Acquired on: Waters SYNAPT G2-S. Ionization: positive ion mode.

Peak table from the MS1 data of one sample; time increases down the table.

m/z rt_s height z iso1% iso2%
220.133 234 1.1e3 - - -
416.036 234 8.4e2 - - -
476.272 234 8.3e2 - - -
623.500 234 7.3e2 - - -
288.216 234 7.2e2 - - -
158.155 234 6.8e2 - - -
728.224 234 5.1e2 - - -
577.369 234 5.1e2 - - -
133.102 234 4.8e2 - - -
782.342 237 1.3e3 - - -
836.273 237 1.2e3 - - -
112.896 237 8.2e2 - - -
650.388 237 6.4e2 - - -
102.092 237 6.3e2 - - -
369.382 237 5.6e2 - - -
140.108 237 4.3e2 - - -
289.040 241 1.1e3 - - -
798.311 241 9.4e2 - - -
804.327 241 8.4e2 - - -
803.249 241 7.6e2 1 73 -
601.033 241 7.3e2 - - -
709.126 241 7.2e2 - - -
112.051 241 5.1e2 - - -
166.159 241 5.0e2 - - -
142.035 241 4.9e2 - - -
291.210 241 4.2e2 - - -
326.378 246 1.1e3 - - -
781.137 246 1.0e3 - - -
352.156 246 8.3e2 - - -
551.628 246 7.8e2 - - -
710.125 246 6.6e2 - - -
105.034 246 5.4e2 - - -
186.112 249 1.1e3 - - -
116.107 249 9.2e2 - - -
726.091 249 7.5e2 - - -
199.181 249 7.2e2 - - -
724.096 249 7.2e2 - - -
177.112 249 5.7e2 - - -
807.579 249 5.5e2 - - -
596.208 249 4.9e2 - - -
